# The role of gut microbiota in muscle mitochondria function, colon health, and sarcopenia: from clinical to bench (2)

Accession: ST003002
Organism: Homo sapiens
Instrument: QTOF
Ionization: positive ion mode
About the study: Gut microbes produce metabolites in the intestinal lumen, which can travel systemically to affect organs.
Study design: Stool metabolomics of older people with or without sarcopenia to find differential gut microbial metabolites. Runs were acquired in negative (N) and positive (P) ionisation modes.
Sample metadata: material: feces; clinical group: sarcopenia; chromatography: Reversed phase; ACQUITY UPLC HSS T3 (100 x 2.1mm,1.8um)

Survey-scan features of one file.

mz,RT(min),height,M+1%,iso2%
768.536,7.58,2.0e3,40,-
421.317,7.58,1.4e3,27,-
803.543,7.65,3.7e4,41,8
391.284,7.65,2.6e4,18,-
413.266,7.65,1.0e4,22,-
798.586,7.65,4.3e3,48,12
373.274,7.65,3.7e3,25,-
888.518,7.65,2.5e3,49,-
355.263,7.65,1.8e3,35,-
415.213,7.73,1.2e5,16,2
432.239,7.73,7.3e4,16,2
437.194,7.73,3.3e4,17,2
453.168,7.73,1.4e4,17,6
119.085,7.73,6.3e3,12,-
851.396,7.73,2.9e3,49,-
281.138,7.73,2.5e3,18,-
135.081,7.73,2.0e3,-,-
460.269,7.73,2.0e3,26,-
91.055,7.73,1.3e3,-,-
302.306,7.82,3.0e3,19,-
304.300,7.88,5.9e4,14,1
209.154,7.93,1.5e3,-,-
415.212,7.95,7.0e3,21,-
437.193,7.95,5.5e3,22,-
440.277,7.99,2.5e3,19,-
437.193,8.09,4.0e3,20,-
415.212,8.10,6.9e3,20,-
357.279,8.12,2.2e3,-,-
440.277,8.15,5.1e3,18,-
462.258,8.15,1.6e3,25,-
330.337,8.19,3.6e4,15,1
319.224,8.22,1.8e3,-,-
374.363,8.23,1.2e4,17,-
892.550,8.28,4.1e3,46,-
500.259,8.28,2.8e3,22,-
865.531,8.28,4.3e3,43,33
785.594,8.29,1.7e5,44,7
807.575,8.29,1.5e5,43,7
357.279,8.29,2.5e4,18,2
431.256,8.29,6.0e3,21,7
415.282,8.29,5.6e3,23,-
823.544,8.29,5.3e3,41,12
767.580,8.29,2.0e3,46,-
413.266,8.33,1.7e3,26,-
537.303,8.34,1.1e4,21,4
553.276,8.34,2.2e3,30,-
408.310,8.34,2.0e3,28,-
852.624,8.35,2.4e3,69,21
420.341,8.36,1.2e4,30,6
438.352,8.36,5.7e3,37,10
875.694,8.36,5.3e3,-,-
876.699,8.36,4.8e3,37,8
419.334,8.36,4.1e3,-,-
460.333,8.36,2.3e3,42,-
87.044,8.40,2.2e3,-,-
297.242,8.42,1.8e3,-,-
356.352,8.49,1.9e3,21,-
180.978,8.49,1.4e3,-,-
537.302,8.50,2.0e3,35,-
392.254,8.50,1.8e3,25,-
437.193,8.52,1.3e3,-,-
227.126,8.62,5.4e3,-,-
319.224,8.63,2.0e3,25,-
223.170,8.64,2.6e4,11,-
454.293,8.68,8.0e3,20,-
476.274,8.68,2.7e3,18,-
400.342,8.74,2.6e3,21,-
450.297,8.77,1.4e3,25,-
496.340,8.78,2.7e3,21,-
332.331,8.83,3.8e3,27,-
279.232,8.89,1.6e3,-,-
426.357,9.00,1.4e3,-,-
185.115,9.31,3.2e3,-,-
510.355,9.35,2.6e3,28,-
464.313,9.39,1.8e3,25,-
749.292,9.44,4.7e3,35,8
153.128,9.44,3.0e3,-,-
203.034,9.44,2.6e3,-,-
431.316,9.57,5.6e3,22,-
355.155,9.67,2.7e4,15,2
219.029,9.67,4.8e3,-,-
287.092,9.67,4.4e3,17,-
377.136,9.67,2.9e3,24,-
399.287,9.75,5.8e3,23,-
359.294,9.75,1.5e3,23,-
428.373,9.76,2.3e3,22,-
339.159,9.80,1.5e3,-,-
203.033,9.81,1.6e3,-,-
345.237,9.82,1.9e3,-,-
283.263,9.84,4.4e3,19,-
185.115,9.92,2.9e3,-,-
324.290,9.93,9.7e3,16,-
553.280,9.98,2.0e3,34,-
600.467,10.06,1.4e3,37,-
321.240,10.09,3.8e3,17,-
556.441,10.09,1.9e3,28,-
343.222,10.09,1.5e3,-,-
663.219,10.12,2.4e3,34,-
153.127,10.13,4.7e3,10,-
512.415,10.13,2.2e3,32,-
203.034,10.14,1.7e3,-,-
468.389,10.16,2.4e3,23,-
424.363,10.17,1.8e3,-,-
429.319,10.17,1.7e3,-,-
336.326,10.34,1.6e3,22,-
441.298,10.35,5.0e3,23,-
436.342,10.35,1.4e3,30,-
300.290,10.40,2.6e3,17,-
726.326,10.41,1.7e3,34,-
550.257,10.47,5.3e3,41,10
537.249,10.47,3.1e3,36,-
533.253,10.51,2.4e3,33,-
567.258,10.51,1.6e3,43,-
647.224,10.56,2.5e3,39,-
337.143,10.56,2.0e3,22,-
153.128,10.57,1.1e4,9,-
203.034,10.57,3.3e3,16,-
731.281,10.59,1.5e3,40,-
658.509,10.59,1.7e3,-,-
726.325,10.60,1.4e3,47,-
352.321,10.62,1.7e3,28,-
374.303,10.62,1.5e3,26,-
614.483,10.64,2.9e3,30,-
570.457,10.66,4.0e3,27,-
326.305,10.66,2.7e3,21,-
483.408,10.69,1.3e3,-,-
526.431,10.71,5.6e3,23,-
538.387,10.74,6.0e3,27,5
482.405,10.74,5.8e3,-,-
443.334,10.74,3.5e3,-,-
487.360,10.74,2.2e3,31,-
438.379,10.75,4.7e3,27,-
560.368,10.75,1.3e3,28,-
394.353,10.76,3.0e3,23,-
399.308,10.78,1.9e3,20,-
551.264,10.84,2.2e3,32,-
256.264,10.84,1.9e3,-,-
153.128,10.87,1.7e4,8,-
647.224,10.87,6.7e3,28,6
203.034,10.87,5.6e3,10,-
337.143,10.87,2.7e3,24,-
355.154,10.87,1.7e3,21,-
135.117,10.87,1.7e3,-,-
600.416,10.89,2.1e3,39,-
531.273,10.94,1.9e3,32,-
282.279,11.04,1.0e4,16,-
548.242,11.04,7.9e3,-,-
549.247,11.04,6.1e3,24,-
584.472,11.13,1.6e3,-,-
540.446,11.16,2.1e3,-,-
563.265,11.18,4.2e3,33,-
496.420,11.18,2.2e3,-,-
452.394,11.21,2.2e3,-,-
408.368,11.22,1.6e3,-,-
457.350,11.29,1.6e3,31,-
203.034,11.33,1.4e3,-,-
153.128,11.33,3.4e3,14,-
227.125,11.35,1.7e3,-,-
593.276,11.47,3.7e4,25,4
592.267,11.47,7.9e3,-,-
427.357,11.53,9.6e3,25,4
445.367,11.53,2.5e3,28,-
485.360,11.54,5.3e3,24,9
338.342,11.57,6.5e3,23,-
227.125,11.63,1.5e3,-,-
593.275,11.82,3.8e3,36,-
529.889,12.04,1.4e3,30,-
227.125,12.07,3.9e3,12,-
185.115,12.07,2.5e3,-,-
107.967,12.07,2.0e3,-,-
104.107,12.09,7.0e3,5,-
268.999,12.10,2.8e4,5,-
104.993,12.10,1.4e4,-,-
186.995,12.10,8.5e3,-,-
433.005,12.10,6.3e3,-,-
351.001,12.10,5.4e3,-,-
515.007,12.10,3.9e3,-,-
597.010,12.10,2.1e3,-,-
284.972,12.11,6.1e3,-,-
366.976,12.11,2.0e3,-,-
344.984,12.12,2.9e3,-,-
262.981,12.12,5.0e3,-,-
322.990,12.13,2.8e3,-,-
420.970,12.13,2.6e3,-,-
180.978,12.14,6.0e3,-,-
240.987,12.14,5.3e3,17,13
124.024,12.14,3.8e3,14,-
282.013,12.14,1.5e3,-,-
338.968,12.15,1.1e4,7,-
398.976,12.15,2.0e3,22,-
140.002,12.16,1.1e4,4,-
496.956,12.16,3.7e3,13,-
157.018,12.16,3.2e3,-,-
654.944,12.16,1.3e3,-,-
414.954,12.16,1.7e4,7,3
572.942,12.16,6.1e3,12,7
297.991,12.16,2.4e3,-,-
260.957,12.16,1.6e3,-,-
730.930,12.16,1.4e3,-,-
256.965,12.17,6.3e4,4,1
432.926,12.17,1.5e3,-,-
158.997,12.17,1.5e3,-,-
315.007,12.17,1.3e3,-,-
98.976,12.18,4.1e4,2,-
157.974,12.18,4.5e3,-,-
274.938,12.18,3.2e3,9,38
262.981,12.27,2.4e3,-,-
104.993,12.32,1.3e3,-,-
185.115,12.33,3.4e3,-,-
163.133,12.42,1.3e3,-,-
256.964,12.50,2.2e3,-,-
177.948,12.81,1.8e3,-,-
105.954,12.99,2.4e3,-,-
103.956,13.02,5.7e3,-,-
